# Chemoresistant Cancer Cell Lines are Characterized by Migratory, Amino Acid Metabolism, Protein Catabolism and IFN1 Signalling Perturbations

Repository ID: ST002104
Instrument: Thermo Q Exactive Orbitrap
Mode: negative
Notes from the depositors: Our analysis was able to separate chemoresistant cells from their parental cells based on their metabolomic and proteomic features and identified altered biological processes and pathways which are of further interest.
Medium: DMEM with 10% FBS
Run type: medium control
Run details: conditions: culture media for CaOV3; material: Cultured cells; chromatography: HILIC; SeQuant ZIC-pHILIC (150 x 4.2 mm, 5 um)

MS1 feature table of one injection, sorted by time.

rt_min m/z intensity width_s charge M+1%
4.72 290.1607 3.0e5 8 - -
4.72 469.1165 2.3e5 17 - -
4.72 121.0404 2.2e5 49 - -
4.72 308.1146 2.2e5 7 - -
4.72 241.2171 2.0e5 36 - -
4.74 98.9335 1.9e6 18 - -
4.74 205.8518 5.3e5 107 - -
4.74 275.9489 4.9e5 14 - -
4.74 205.8162 4.1e5 70 - -
4.75 613.3878 1.8e6 22 - -
4.75 408.1227 3.5e5 13 - -
4.75 388.6955 2.5e5 36 - -
4.75 301.7322 2.5e5 25 - -
4.77 203.5578 2.9e5 13 - -
4.77 393.1999 2.5e5 21 - -
4.78 203.8187 3.0e5 15 - -
4.80 675.3883 8.9e5 23 - -
4.80 614.3914 7.1e5 19 1 31
4.80 114.9895 2.7e5 25 - -
4.80 290.0126 2.1e5 45 - -
4.80 232.0863 1.9e5 6 - -
4.81 465.1801 1.2e6 18 1 28
4.81 248.8193 2.0e5 21 - -
4.83 277.9467 3.7e5 15 - -
4.83 194.8337 3.3e5 16 - -
4.83 121.9306 2.0e5 35 - -
4.84 172.0613 1.0e6 12 1 10
4.84 305.7280 4.2e5 28 - -
4.84 676.3919 3.8e5 19 - -
4.84 112.9934 2.7e5 14 - -
4.87 141.9204 6.1e5 31 - -
4.87 479.1597 3.6e5 21 - -
4.89 212.7998 8.3e5 34 - -
4.89 122.8980 7.6e5 73 - -
4.89 239.0762 4.2e5 9 - -
4.89 186.9052 3.3e5 15 - -
4.89 216.8598 2.1e5 33 - -
4.89 439.1364 2.0e5 15 - -
4.90 218.5630 9.0e5 17 2 25
4.90 202.8995 2.4e5 29 - -
4.92 101.0242 2.8e5 56 - -
4.92 277.8018 1.9e5 28 - -
4.93 131.0904 2.8e5 11 - -
4.93 250.8165 1.9e5 34 - -
4.95 438.1332 7.4e5 20 - -
4.95 204.8381 6.7e5 76 - -
4.95 203.8536 4.1e5 106 - -
4.95 143.9185 2.8e5 35 - -
4.95 203.8021 2.5e5 32 - -
4.95 218.7927 2.0e5 34 - -
4.95 113.0008 1.8e5 9 - -
4.96 303.7302 4.2e5 48 - -
4.96 196.8317 4.1e5 29 - -
4.96 390.7251 2.1e5 36 - -
4.99 205.8578 3.0e5 28 - -
4.99 205.7991 2.5e5 33 - -
4.99 203.8597 2.5e5 10 - -
5.01 206.8362 7.5e5 85 - -
5.01 299.7631 2.7e5 42 - -
5.01 180.8639 2.2e5 15 - -
5.01 218.8582 2.1e5 7 - -
5.01 215.1282 1.7e5 23 - -
5.05 394.6600 2.4e5 62 - -
5.07 294.7299 3.3e5 11 - -
5.07 128.0350 2.6e5 32 - -
5.07 292.7330 2.2e5 5 - -
5.10 208.8332 3.6e5 24 - -
5.10 112.9770 2.9e5 5 - -
5.10 267.0900 1.9e5 7 - -
5.10 189.8729 1.7e5 18 - -
5.12 559.5637 2.1e5 12 - -
5.12 146.0537 1.7e5 30 - -
5.13 94.9804 1.2e6 116 - -
5.15 174.9856 1.4e6 71 - -
5.15 285.8463 7.5e5 57 - -
5.15 290.8502 3.0e5 61 - -
5.15 292.8486 2.5e5 44 - -
5.16 295.7681 1.2e6 112 - -
5.18 848.5990 2.3e5 19 - -
5.18 193.0697 2.3e5 15 - -
5.19 325.0429 2.8e5 19 - -
5.19 456.6609 2.1e5 6 - -
5.21 537.9320 3.3e5 6 - -
5.21 488.5980 2.2e5 9 - -
5.21 652.4929 1.8e5 7 - -
5.21 401.2901 1.8e5 22 - -
5.22 172.9910 6.6e5 63 - -
5.22 353.0972 3.7e5 23 - -
5.22 186.8714 3.0e5 69 - -
5.22 171.0659 2.3e5 21 - -
5.22 137.0717 2.2e5 12 - -
5.24 213.9634 1.4e6 57 - -
5.24 373.0830 7.3e5 45 1 28
5.24 369.0331 3.5e5 40 - -
5.24 476.9434 2.2e5 12 - -
5.24 149.0007 1.8e5 21 - -
5.24 474.9444 1.8e5 16 - -
5.25 293.7702 8.2e5 114 - -
5.25 703.2097 4.3e5 28 - -
5.25 273.1241 3.6e5 18 - -
5.25 539.9302 3.4e5 19 - -
5.25 226.1638 2.3e5 25 - -
5.25 215.9592 1.8e5 26 - -
5.27 103.0398 1.5e6 66 - -
5.27 352.1046 1.4e6 38 - -
5.27 414.0256 3.5e5 41 - -
5.28 405.0100 2.2e5 18 - -
5.28 650.4947 1.8e5 9 - -
5.30 230.1373 4.2e5 25 - -
5.31 290.0125 2.0e5 89 - -
5.33 704.2128 2.2e5 11 - -
5.34 415.0210 7.7e5 46 - -
5.34 175.0470 5.1e5 35 - -
5.34 435.0048 2.5e5 47 - -
5.34 376.7775 2.5e5 63 - -
5.36 437.0040 1.8e5 10 - -
5.37 300.7582 9.2e5 114 - -
5.37 117.0343 2.6e5 32 - -
5.37 115.0398 1.8e5 42 - -
5.39 205.7999 3.5e5 11 - -
5.39 203.8023 3.2e5 18 - -
5.39 117.9102 2.5e5 20 - -
5.39 203.9161 2.5e5 56 - -
5.39 203.8596 2.3e5 20 - -
5.39 113.0004 2.2e5 18 - -
5.39 503.9533 1.8e5 16 - -
5.39 284.8521 1.8e5 15 - -
5.39 285.2704 1.7e5 14 - -
5.40 297.7659 7.5e5 109 - -
5.40 203.8140 3.4e5 12 - -
5.40 309.1727 1.7e5 14 - -
5.42 277.8017 3.1e5 28 - -
5.42 552.6439 2.3e5 49 - -
5.42 91.0398 1.8e5 103 - -
5.43 413.0228 1.2e6 54 - -
5.43 114.0558 2.8e5 16 - -
5.43 373.7832 2.1e5 26 - -
5.43 628.8624 2.1e5 23 - -
5.43 326.0337 1.9e5 10 - -
5.45 582.3401 2.2e5 37 - -
5.46 477.7266 1.8e5 7 - -
5.50 461.7134 8.5e5 67 - -
5.50 188.8696 3.2e5 16 - -
5.50 296.7277 2.3e5 6 - -
5.50 371.0313 2.3e5 25 - -
5.50 465.7099 2.3e5 60 - -
5.50 159.0296 2.0e5 14 - -
5.51 374.7788 1.4e6 72 - -
5.51 89.9407 3.6e5 17 - -
5.51 150.0015 1.8e5 19 - -
5.53 112.9728 2.4e5 21 - -
5.53 294.8095 2.4e5 15 - -
5.53 303.8110 2.0e5 50 - -
5.53 480.6218 2.0e5 12 - -
5.53 289.7957 1.8e5 10 - -
5.56 550.6455 3.1e5 18 - -
5.56 458.6597 2.3e5 5 - -
5.56 112.9699 2.1e5 16 - -
5.57 459.7149 5.3e5 58 - -
5.57 382.7012 4.4e5 38 - -
5.57 299.8620 3.0e5 44 - -
5.57 353.0711 1.7e5 6 - -
5.59 89.0242 1.8e6 38 - -
5.59 324.0356 3.8e5 52 - -
5.59 248.8192 2.7e5 58 - -
5.59 392.6629 1.9e5 25 - -
5.60 295.8656 1.5e6 39 - -
5.60 463.7115 6.1e5 67 - -
5.60 201.9178 3.8e5 63 - -
5.62 118.9080 2.3e5 8 - -
5.62 488.5983 1.9e5 12 - -
5.62 194.8771 1.8e5 10 - -
5.63 275.9489 2.0e5 22 - -
5.65 386.7965 8.7e5 33 - -
5.66 115.0398 2.2e5 15 - -
5.69 112.9988 2.1e5 16 - -
5.71 203.8141 2.9e5 16 - -
5.71 275.8035 2.1e5 21 - -
5.72 388.7948 3.8e5 39 - -
5.74 203.8187 2.2e5 7 - -
5.74 294.8216 1.9e5 6 - -
5.74 157.0502 1.9e5 38 - -
5.74 206.0458 1.8e5 21 - -
5.75 172.0612 3.6e5 27 - -
5.75 241.0717 2.0e5 14 - -
5.77 297.8637 1.3e6 44 - -
5.77 353.0712 1.9e5 68 - -
5.78 234.8493 2.0e5 67 - -
5.80 384.7983 6.3e5 38 - -
5.80 477.7267 2.2e5 28 - -
5.80 139.9173 2.1e5 17 - -
5.81 488.5989 1.8e5 15 - -
5.81 743.4250 1.8e5 7 - -
5.87 205.8164 2.1e5 8 - -
5.87 194.8772 1.7e5 6 - -
5.92 475.7287 3.0e5 31 - -
5.94 103.9987 2.5e5 24 - -
5.94 325.0422 1.9e5 30 - -
5.95 161.8843 4.7e5 37 - -
5.97 309.1728 1.8e5 15 - -
